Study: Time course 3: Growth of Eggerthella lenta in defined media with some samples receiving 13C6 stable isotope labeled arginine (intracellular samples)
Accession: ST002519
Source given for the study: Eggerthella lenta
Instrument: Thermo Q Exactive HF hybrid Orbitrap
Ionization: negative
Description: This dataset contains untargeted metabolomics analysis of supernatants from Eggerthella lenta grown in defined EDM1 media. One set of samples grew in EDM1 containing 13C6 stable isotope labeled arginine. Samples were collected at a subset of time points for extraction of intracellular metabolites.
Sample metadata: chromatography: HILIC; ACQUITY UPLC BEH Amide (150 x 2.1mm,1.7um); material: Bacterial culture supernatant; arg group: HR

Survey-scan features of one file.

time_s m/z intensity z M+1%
348 140.986 6.8e4 - -
349 124.984 1.6e5 - -
351 260.096 1.3e4 - -
352 273.128 1.8e5 1 16
352 94.981 1.3e5 - -
357 187.910 2.4e4 - -
357 113.009 1.7e4 - -
357 187.871 1.5e4 - -
357 147.000 1.3e4 - -
358 140.986 6.6e4 - -
358 148.970 1.5e4 - -
358 283.082 2.4e4 - -
359 189.854 2.0e4 - -
361 129.976 7.2e4 - -
361 242.016 1.4e4 - -
362 187.851 1.7e4 - -
363 140.986 6.5e4 - -
363 191.928 2.2e4 - -
364 187.813 3.0e4 - -
364 264.947 2.7e4 - -
365 118.051 1.4e5 - -
365 130.051 1.3e5 - -
365 165.023 1.0e5 - -
365 112.964 2.2e4 - -
365 146.972 1.4e4 - -
366 187.853 1.4e4 - -
368 185.866 1.3e5 - -
368 315.833 4.0e4 - -
369 143.865 1.2e5 - -
369 130.051 1.0e5 - -
369 170.997 9.8e4 - -
369 189.854 1.9e4 - -
372 184.032 1.3e5 - -
372 279.057 9.8e4 - -
372 157.013 8.4e4 - -
372 129.976 8.2e4 - -
372 306.077 6.9e4 - -
372 252.039 5.3e4 - -
372 97.965 3.2e4 - -
372 80.975 3.0e4 - -
372 307.080 2.7e4 - -
372 254.036 2.6e4 - -
372 281.055 2.5e4 - -
372 113.008 2.2e4 - -
372 129.994 2.0e4 - -
372 119.017 1.8e4 - -
373 105.989 1.9e5 - -
373 212.131 2.2e4 - -
373 200.023 1.5e4 - -
375 90.987 4.0e4 - -
376 130.051 1.2e5 - -
376 285.204 4.8e4 - -
377 187.910 3.1e4 - -
378 140.986 6.6e4 - -
378 259.112 2.3e4 - -
378 273.891 1.7e4 - -
378 195.906 1.4e4 - -
379 160.806 2.3e4 - -
379 162.803 2.0e4 - -
379 189.812 1.9e4 - -
380 91.020 5.0e4 - -
381 116.072 9.3e4 - -
381 90.987 3.8e4 - -
381 142.982 2.0e4 - -
381 159.879 1.3e4 - -
382 130.051 1.3e5 - -
382 178.051 1.6e4 - -
384 241.899 1.2e5 - -
384 168.887 9.5e4 - -
384 212.885 6.2e4 - -
384 90.988 5.2e4 - -
384 160.804 3.2e4 - -
384 238.858 2.4e4 - -
386 330.047 3.8e4 - -
386 254.125 1.3e4 - -
387 339.839 4.0e4 - -
387 186.898 3.6e4 - -
387 258.916 1.0e5 - -
387 182.897 7.1e4 - -
387 174.865 2.8e4 - -
387 316.875 2.3e4 - -
387 186.865 1.9e4 - -
387 104.954 1.6e4 - -
387 145.992 1.5e4 - -
387 208.935 1.3e4 - -
388 326.904 4.3e4 - -
388 122.894 3.1e4 - -
388 173.004 3.0e4 - -
388 122.976 2.9e4 - -
388 172.958 2.4e4 - -
388 187.869 2.2e4 - -
388 168.981 2.1e4 - -
388 164.957 1.8e4 - -
388 189.848 1.5e4 - -
389 187.907 5.2e4 - -
389 462.805 1.5e4 - -
389 235.954 1.4e4 - -
389 92.920 2.5e4 - -
389 472.834 2.1e4 - -
389 146.969 2.0e4 - -
390 136.910 1.1e5 - -
390 90.988 5.7e4 - -
390 61.979 5.0e4 - -
390 102.957 4.9e4 - -
390 187.851 2.8e4 - -
390 215.881 2.6e4 - -
390 245.895 2.0e4 - -
390 178.904 1.9e4 - -
390 394.891 1.8e4 - -
390 384.846 1.6e4 - -
390 168.836 1.3e4 - -
391 335.891 6.4e4 1 15
391 408.823 4.7e4 - -
391 138.860 4.7e4 - -
391 243.899 4.5e4 - -
391 170.884 3.4e4 - -
391 138.907 3.4e4 - -
391 248.887 3.2e4 - -
391 330.807 2.7e4 - -
391 398.795 2.6e4 - -
391 174.956 2.5e4 - -
391 341.836 2.2e4 - -
391 385.874 2.2e4 - -
391 331.933 2.2e4 - -
391 196.894 2.1e4 - -
391 223.909 1.7e4 - -
391 272.883 1.3e4 - -
392 376.813 5.3e4 1 22
392 170.833 1.9e4 - -
392 218.876 1.3e4 - -
392 143.054 1.3e4 - -
392 91.007 2.3e4 - -
394 126.881 1.9e5 - -
394 128.878 1.3e5 - -
394 357.881 4.2e4 - -
394 168.876 2.1e4 - -
395 119.947 1.1e5 - -
395 269.845 3.1e4 - -
395 133.051 2.1e4 - -
395 154.928 5.0e4 - -
395 176.039 4.4e4 - -
395 164.874 3.4e4 - -
395 156.030 2.5e4 - -
396 197.796 2.0e5 - -
396 118.051 1.6e5 - -
396 283.817 1.5e5 - -
396 159.845 1.5e5 - -
396 160.806 1.4e5 - -
396 70.946 1.3e5 - -
396 221.903 1.2e5 - -
396 132.946 1.2e5 - -
396 223.900 4.8e4 - -
396 222.850 4.7e4 - -
396 316.833 3.9e4 - -
396 254.827 3.8e4 - -
396 184.007 3.7e4 - -
396 164.797 3.2e4 - -
396 265.886 3.1e4 - -
396 63.956 1.5e5 - -
396 64.455 1.4e5 - -
396 160.804 1.2e5 - -
396 63.957 1.0e5 - -
396 64.456 9.9e4 - -
396 220.853 9.6e4 - -
396 223.839 7.4e4 - -
396 217.850 6.8e4 - -
396 166.866 5.8e4 - -
396 78.959 2.9e4 - -
397 263.890 1.4e5 - -
397 295.874 2.8e4 - -
398 301.863 1.6e5 - -
398 234.851 1.5e5 - -
398 197.791 1.3e5 - -
398 195.794 1.2e5 - -
398 82.972 1.1e5 - -
398 215.877 8.9e4 - -
398 220.846 8.5e4 - -
398 197.828 8.2e4 - -
398 191.817 7.3e4 - -
398 195.831 6.5e4 - -
398 140.976 6.0e4 - -
398 142.973 5.8e4 - -
398 184.877 4.6e4 - -
398 319.828 4.2e4 - -
398 64.955 4.0e4 - -
398 116.025 3.9e4 - -
398 255.751 8.7e4 - -
398 158.863 8.1e4 - -
398 233.854 4.7e4 - -
398 259.742 3.4e4 - -
399 199.794 1.6e5 - -
399 285.814 1.5e5 - -
399 178.834 1.4e5 - -
399 183.871 5.1e4 - -
400 130.051 1.9e5 - -
400 170.848 1.6e5 - -
400 177.837 1.2e5 - -
400 168.832 1.1e5 - -
400 255.900 9.6e4 - -
400 140.879 8.8e4 - -
400 257.747 8.7e4 - -
400 72.943 7.6e4 - -
400 287.811 5.8e4 - -
400 177.845 4.9e4 - -
400 99.009 4.6e4 - -
400 134.943 3.5e4 - -
400 166.836 2.0e5 - -
400 96.922 7.4e4 - -
401 199.820 5.5e4 - -
401 152.884 5.3e4 - -
402 98.025 1.2e5 - -
402 206.840 1.2e5 - -
402 195.825 1.1e5 - -
402 183.835 8.6e4 - -
402 156.067 7.0e4 - -
402 133.067 4.8e4 - -
402 116.905 4.3e4 - -
402 176.039 4.3e4 - -
403 165.844 1.4e5 - -
403 161.914 7.1e4 - -
403 154.928 6.7e4 - -
403 198.594 6.3e4 - -
403 197.027 5.0e4 - -
403 196.585 4.0e4 - -
403 411.653 1.9e5 - -
403 192.067 1.7e5 - -
403 415.647 1.5e5 - -
403 114.934 1.1e5 - -
403 208.837 1.0e5 - -
403 409.656 9.6e4 - -
403 129.867 6.5e4 - -
403 118.927 5.8e4 - -
403 195.042 5.4e4 - -
403 174.887 5.2e4 - -
403 253.794 4.4e4 - -
403 123.878 4.3e4 - -
403 116.952 3.8e4 - -
403 191.858 3.3e4 - -
403 159.086 3.1e4 - -
404 469.713 1.8e5 - -
404 89.024 1.7e5 - -
404 120.908 6.4e4 - -
404 205.788 5.2e4 - -
404 207.784 4.7e4 - -
404 256.846 4.2e4 - -
404 214.860 3.9e4 - -
404 437.688 1.6e5 - -
404 467.716 1.2e5 - -
404 471.710 1.1e5 - -
404 445.675 1.1e5 - -
404 138.881 9.5e4 - -
404 465.719 7.5e4 - -
404 219.863 7.1e4 - -
404 473.707 6.3e4 - -
404 172.868 5.2e4 - -
404 197.791 5.0e4 - -
404 186.866 4.7e4 - -
404 213.874 4.7e4 - -
404 128.878 4.7e4 - -
404 438.664 4.5e4 - -
404 220.845 2.7e4 - -
404 122.905 2.3e4 - -
405 297.733 1.9e5 - -
405 121.905 1.4e5 - -
405 295.736 1.1e5 - -
405 161.903 6.8e4 - -
405 180.900 5.1e4 - -
405 269.845 4.9e4 - -
405 165.022 4.4e4 - -
405 440.661 4.3e4 - -
405 243.790 4.1e4 - -
405 274.765 3.3e4 - -
405 88.004 3.2e4 - -
405 176.884 3.2e4 - -
405 131.035 2.7e4 - -
405 203.104 2.4e4 - -
405 156.030 2.0e4 - -
405 85.947 1.9e4 - -
405 101.941 1.5e4 - -
405 277.770 1.5e5 - -
405 164.898 1.3e5 - -
405 279.767 1.2e5 - -
405 169.834 1.2e5 - -
405 299.730 9.4e4 - -
405 167.837 8.5e4 - -
405 170.871 8.2e4 - -
405 234.820 7.7e4 - -
405 192.900 7.1e4 - -
405 171.832 7.1e4 - -
405 241.794 6.7e4 - -
405 118.927 6.3e4 - -
405 255.749 5.8e4 - -
405 319.828 5.1e4 - -
405 187.861 4.8e4 - -
405 166.895 4.8e4 - -
405 117.913 3.4e4 - -
405 223.909 2.7e4 - -
405 148.910 2.6e4 - -
405 64.955 2.0e4 - -
406 315.834 1.9e5 - -
406 129.936 1.6e5 - -
406 317.830 1.5e5 - -
406 200.859 1.3e5 - -
406 215.877 1.1e5 - -
406 177.903 6.8e4 - -
406 126.881 5.3e4 - -
406 225.897 5.3e4 - -
406 244.849 5.2e4 - -
406 265.887 5.0e4 - -
406 222.830 4.9e4 - -
406 160.936 3.5e4 - -
406 257.747 3.4e4 - -
406 229.874 3.0e4 - -
406 194.897 3.0e4 - -
406 137.898 2.8e4 - -
406 130.936 2.0e4 - -
407 132.900 1.5e5 - -
407 102.932 1.2e5 - -
407 137.892 1.2e5 - -
407 194.906 9.6e4 - -
407 108.902 8.9e4 - -
407 174.926 6.4e4 - -
407 187.942 5.9e4 - -
407 97.931 2.6e4 - -
407 94.981 2.0e4 - -
407 175.925 1.8e4 - -
407 117.919 1.9e5 - -
407 203.083 1.4e5 - -
407 68.996 5.9e4 - -
407 120.928 3.3e4 - -
407 200.890 3.1e4 - -
407 188.933 1.5e4 - -
408 98.025 1.1e5 - -
408 371.005 5.8e4 - -
408 105.989 5.4e4 - -
408 286.854 5.3e4 - -
408 370.815 4.8e4 - -
408 454.777 2.8e4 - -
408 90.999 1.9e4 - -
409 248.033 7.6e4 - -
409 91.008 1.8e4 - -
409 156.012 1.6e4 - -
410 132.923 9.9e4 - -
410 202.929 9.1e4 - -
410 378.204 4.2e4 - -
410 158.939 2.3e4 - -
410 384.840 1.8e4 - -
410 300.878 1.6e4 - -
410 147.045 1.6e4 - -
410 116.013 1.4e4 - -
411 548.767 1.8e5 1 9
411 129.373 4.1e4 - -
411 128.548 4.0e4 - -
411 884.614 2.6e4 - -
411 885.613 2.4e4 - -
411 132.962 1.7e4 - -
412 632.729 1.0e5 - -
412 716.691 6.9e4 1 33
412 800.652 6.5e4 1 40
412 130.930 3.5e4 - -
412 758.671 3.0e4 - -
412 886.611 2.9e4 - -
412 759.670 2.8e4 1 73
412 842.633 2.5e4 - -
412 84.970 2.2e4 - -
412 552.764 2.0e4 - -
412 804.649 1.4e4 - -
412 468.802 1.5e4 - -
413 843.632 2.4e4 1 85
414 634.727 5.2e4 - -
415 636.726 1.3e4 - -
416 115.943 5.7e4 - -
416 622.699 1.3e4 - -
417 89.025 1.4e5 - -
417 186.023 1.3e5 - -
417 360.099 1.2e5 - -
417 214.049 9.3e4 - -
417 213.010 6.7e4 - -
417 275.010 4.4e4 - -
417 286.854 4.1e4 - -
417 370.815 3.7e4 - -
417 165.023 3.4e4 - -
417 321.015 3.4e4 - -
417 491.194 2.6e4 - -
417 299.138 2.4e4 - -
417 231.013 2.2e4 - -
417 538.738 1.9e4 - -
417 456.774 1.9e4 - -
417 313.975 1.9e4 - -
417 293.176 1.9e4 - -
417 540.736 1.6e4 - -
417 103.920 1.5e4 - -
417 187.023 1.4e4 - -
417 232.011 1.3e4 - -
418 132.012 4.7e4 - -
418 454.777 2.9e4 - -
418 288.851 2.2e4 - -
418 490.731 1.6e4 - -
418 128.072 1.5e4 - -
418 228.018 1.4e4 - -
